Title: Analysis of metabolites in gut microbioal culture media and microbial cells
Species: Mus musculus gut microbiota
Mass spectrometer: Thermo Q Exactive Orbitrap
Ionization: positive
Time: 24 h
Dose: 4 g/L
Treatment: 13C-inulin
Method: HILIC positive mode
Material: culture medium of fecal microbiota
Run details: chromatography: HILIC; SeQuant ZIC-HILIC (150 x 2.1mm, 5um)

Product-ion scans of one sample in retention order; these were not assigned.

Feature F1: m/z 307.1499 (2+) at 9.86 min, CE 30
72.0815, 999; 156.0766, 390; 129.1023, 247; 84.0813, 130; 110.0715, 111; 147.1127, 80; 132.0113, 74; 55.0551, 66; 130.0863, 59; 150.0776, 53

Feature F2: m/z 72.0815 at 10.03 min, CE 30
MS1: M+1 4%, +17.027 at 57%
72.0815, 999; 55.0551, 72; 70.0659, 17; 57.0582, 17

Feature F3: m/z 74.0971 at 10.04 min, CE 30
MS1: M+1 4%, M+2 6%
74.0971, 999; 72.0815, 721; 55.0551, 52

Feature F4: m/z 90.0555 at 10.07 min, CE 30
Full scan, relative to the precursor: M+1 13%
72.0815, 999; 73.0848, 54

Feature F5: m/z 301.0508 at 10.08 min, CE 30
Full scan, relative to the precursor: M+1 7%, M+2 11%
284.1445, 999; 195.0423, 634; 136.9724, 404; 148.0335, 325; 118.9621, 299; 212.0947, 277; 283.1411, 185; 149.0370, 156; 134.0825, 147; 248.1235, 125

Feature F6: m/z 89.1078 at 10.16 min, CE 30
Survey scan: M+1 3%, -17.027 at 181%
72.0815, 999; 73.0848, 50

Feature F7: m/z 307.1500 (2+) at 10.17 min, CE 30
72.0815, 999; 84.0814, 687; 129.1022, 546; 156.0767, 394; 147.1127, 385; 151.0615, 353; 130.0863, 327; 70.0659, 228; 116.0708, 192; 146.0269, 155

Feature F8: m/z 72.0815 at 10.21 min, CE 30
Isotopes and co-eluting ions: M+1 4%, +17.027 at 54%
72.0815, 999; 55.0551, 46; 57.0582, 9; 70.0659, 9

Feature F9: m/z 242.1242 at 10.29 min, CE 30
151.9833, 999; 120.0115, 712; 122.0271, 460; 74.0243, 254; 153.9791, 124; 195.0254, 67; 153.9989, 64; 74.0066, 45; 177.9989, 37; 152.9874, 34

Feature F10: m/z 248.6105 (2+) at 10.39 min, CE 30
84.0813, 999; 186.0217, 911; 129.1022, 599; 100.1035, 484; 156.0766, 479; 72.0815, 452; 117.1298, 428; 70.0658, 361; 159.0762, 358; 250.1584, 324

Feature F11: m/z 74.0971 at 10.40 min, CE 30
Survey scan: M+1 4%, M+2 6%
74.0971, 999; 72.0815, 812; 55.0551, 29

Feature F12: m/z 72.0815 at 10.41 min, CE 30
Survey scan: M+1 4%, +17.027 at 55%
72.0815, 999; 55.0551, 33; 70.0659, 7; 57.0582, 7

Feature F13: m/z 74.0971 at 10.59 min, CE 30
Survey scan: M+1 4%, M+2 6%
74.0971, 999; 72.0815, 645; 55.0551, 29

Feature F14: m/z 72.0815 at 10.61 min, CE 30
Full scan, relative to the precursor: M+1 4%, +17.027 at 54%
72.0815, 999; 55.0551, 45; 70.0659, 8; 57.0581, 8

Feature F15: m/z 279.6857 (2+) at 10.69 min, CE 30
279.6857, 999; 163.0612, 422; 206.1517, 282; 217.9937, 177; 235.0202, 160; 146.0269, 147; 84.0813, 107; 187.0712, 83; 70.0659, 78; 114.0826, 70

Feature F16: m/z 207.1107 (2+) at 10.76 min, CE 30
190.0166, 999; 144.0113, 882; 110.0715, 649; 162.0218, 421; 102.0553, 404; 84.0449, 396; 130.0499, 382; 184.1079, 187; 172.0061, 187; 72.0815, 186

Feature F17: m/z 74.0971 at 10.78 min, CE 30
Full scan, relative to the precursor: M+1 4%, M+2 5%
74.0971, 999; 72.0815, 578; 55.0551, 27

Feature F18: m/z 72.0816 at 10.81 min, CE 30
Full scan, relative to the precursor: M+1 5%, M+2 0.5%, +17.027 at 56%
72.0815, 999; 55.0551, 52; 70.0658, 11; 57.0582, 10

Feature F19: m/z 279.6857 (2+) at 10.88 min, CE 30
279.6859, 999; 206.1518, 292; 163.0613, 286; 206.6535, 84; 114.0826, 84; 84.0813, 55; 70.0658, 55; 115.0860, 53; 143.0718, 49; 120.0809, 46

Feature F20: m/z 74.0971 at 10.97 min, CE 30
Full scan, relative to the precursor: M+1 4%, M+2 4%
74.0971, 999; 72.0815, 468; 55.0551, 24

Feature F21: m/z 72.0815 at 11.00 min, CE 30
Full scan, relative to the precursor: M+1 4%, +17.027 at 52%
72.0815, 999; 55.0551, 55; 70.0659, 15; 57.0581, 11

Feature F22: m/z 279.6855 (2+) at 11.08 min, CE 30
279.6857, 999; 206.1517, 334; 130.0863, 161; 84.0813, 118; 163.0611, 110; 206.6534, 87; 143.0717, 62; 235.0380, 54; 120.0809, 53; 278.0326, 49

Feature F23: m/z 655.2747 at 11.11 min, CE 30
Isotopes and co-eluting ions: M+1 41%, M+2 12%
655.2752, 999; 72.9196, 25; 596.2618, 7; 72.0815, 5

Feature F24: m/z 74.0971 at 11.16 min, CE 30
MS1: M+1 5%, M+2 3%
74.0971, 999; 72.0815, 386; 55.0551, 19

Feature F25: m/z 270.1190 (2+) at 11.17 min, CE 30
120.0115, 999; 130.0499, 913; 84.0449, 690; 74.0066, 341; 100.0760, 319; 357.1945, 253; 211.1438, 227; 102.0827, 222; 359.2019, 220; 410.1884, 200

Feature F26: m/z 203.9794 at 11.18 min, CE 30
120.0115, 999; 74.0066, 183; 122.0073, 102; 121.0147, 58; 201.9836, 47; 122.0270, 47; 84.0813, 35; 70.0659, 32

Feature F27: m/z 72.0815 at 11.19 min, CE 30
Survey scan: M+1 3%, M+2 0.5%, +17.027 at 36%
72.0815, 999; 55.0551, 51; 70.0659, 17; 57.0582, 10

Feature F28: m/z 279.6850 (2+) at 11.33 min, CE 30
279.6857, 999; 206.1516, 270; 130.0862, 246; 84.0813, 189; 206.6534, 96; 149.0231, 76; 70.0658, 67; 183.1492, 62; 146.0269, 46; 120.0809, 44

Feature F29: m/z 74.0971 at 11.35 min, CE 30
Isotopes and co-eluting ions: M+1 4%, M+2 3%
74.0971, 999; 72.0815, 462; 55.0551, 25

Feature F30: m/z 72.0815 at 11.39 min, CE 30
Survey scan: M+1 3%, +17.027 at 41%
72.0815, 999; 55.0551, 41; 70.0659, 11; 57.0582, 8
